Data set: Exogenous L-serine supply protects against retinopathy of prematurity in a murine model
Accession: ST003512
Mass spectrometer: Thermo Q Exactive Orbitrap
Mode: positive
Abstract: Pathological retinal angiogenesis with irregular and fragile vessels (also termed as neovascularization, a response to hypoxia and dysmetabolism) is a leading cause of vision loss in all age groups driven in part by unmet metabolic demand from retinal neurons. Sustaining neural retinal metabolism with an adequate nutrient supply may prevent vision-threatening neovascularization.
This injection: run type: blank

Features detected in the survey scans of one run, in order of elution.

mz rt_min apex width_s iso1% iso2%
177.057 7.58 9.5e3 55 - -
152.107 7.58 6.5e3 14 - -
221.734 7.58 6.0e3 93 - -
75.056 7.60 3.3e4 5 - -
102.067 7.60 1.3e4 11 - -
252.996 7.63 6.5e3 72 - -
316.284 7.63 6.1e3 18 - -
156.076 7.65 5.7e4 5 - -
138.066 7.65 5.4e4 5 - -
109.076 7.65 5.3e4 5 - -
99.067 7.65 4.9e4 4 - -
170.092 7.65 4.8e4 5 - -
123.067 7.65 4.7e4 5 - -
163.097 7.65 4.1e4 10 - -
149.082 7.65 3.9e4 5 - -
108.056 7.65 3.7e4 5 - -
115.087 7.65 3.3e4 5 - -
138.102 7.65 3.0e4 10 - -
148.087 7.65 2.8e4 7 - -
193.108 7.65 2.6e4 7 - -
96.056 7.65 2.5e4 5 - -
134.071 7.65 2.5e4 5 - -
129.066 7.65 2.5e4 7 - -
141.066 7.65 2.4e4 5 - -
184.108 7.65 2.3e4 8 - -
145.097 7.65 2.2e4 7 - -
99.092 7.65 2.1e4 5 - -
195.087 7.65 2.1e4 8 - -
164.081 7.65 2.1e4 8 - -
139.086 7.65 2.0e4 5 - -
257.954 7.65 1.8e4 22 - -
139.061 7.65 1.6e4 8 - -
228.097 7.65 1.5e4 15 - -
141.102 7.65 1.5e4 8 - -
208.117 7.65 1.4e4 32 - -
143.081 7.65 1.4e4 18 - -
103.087 7.65 1.2e4 23 - -
113.046 7.65 1.1e4 7 - -
133.062 7.65 8.1e3 16 - -
169.133 7.65 7.9e3 196 - -
134.117 7.65 6.3e3 23 - -
227.011 7.67 1.4e4 14 - -
243.206 7.67 6.9e3 40 - -
326.843 7.67 6.6e3 98 - -
396.915 7.69 1.8e4 187 - -
164.983 7.69 6.8e3 281 - -
84.045 7.72 5.7e4 16 - -
127.073 7.72 5.1e4 15 - -
144.950 7.72 3.8e4 64 - -
146.948 7.72 1.8e4 82 - -
137.016 7.72 1.1e4 15 - -
78.985 7.72 6.6e3 53 - -
235.169 7.72 6.6e3 29 - -
155.154 7.74 4.0e4 23 12 -
111.081 7.74 9.5e3 45 - -
420.318 7.74 6.2e3 18 - -
159.027 7.76 1.7e4 15 - -
412.889 7.76 7.6e3 55 - -
313.284 7.76 6.6e3 12 - -
357.146 7.79 1.4e4 149 - -
110.035 7.79 6.3e3 11 - -
187.144 7.79 6.2e3 22 - -
139.075 7.79 6.0e3 15 - -
750.561 7.81 2.1e4 198 - -
138.043 7.81 1.2e4 17 - -
240.004 7.81 7.1e3 65 - -
343.131 7.81 7.0e3 21 - -
105.074 7.83 1.8e4 282 - -
263.109 7.83 1.2e4 15 - -
385.177 7.83 9.1e3 466 - -
140.070 7.83 7.0e3 30 - -
184.060 7.83 7.0e3 75 - -
183.101 7.83 6.0e3 43 - -
105.954 7.86 5.5e4 32 - -
420.952 7.86 6.0e3 17 - -
324.845 7.88 1.3e4 278 - -
144.065 7.88 9.1e3 66 - -
88.436 7.88 5.9e3 32 - -
247.166 7.90 1.1e4 65 - -
160.096 7.90 9.2e3 94 - -
373.120 7.90 7.7e3 121 - -
245.023 7.93 4.6e4 370 - -
128.071 7.93 4.0e4 188 - -
751.565 7.93 9.6e3 60 - -
187.107 7.93 8.6e3 32 - -
163.039 7.93 7.5e3 18 - -
123.080 7.93 6.4e3 21 - -
83.050 7.93 6.3e3 26 - -
231.046 7.95 1.4e4 125 - -
140.034 7.95 7.6e3 23 - -
118.032 8.02 8.9e3 390 - -
139.119 8.04 2.8e4 16 - -
191.054 8.04 1.9e4 372 - -
210.898 8.04 7.9e3 118 - -
318.938 8.04 7.4e3 40 - -
231.065 8.04 7.1e3 142 - -
469.937 8.04 6.2e3 22 - -
144.951 8.08 3.3e4 8 - -
145.014 8.08 3.3e4 16 - -
146.948 8.08 1.6e4 8 - -
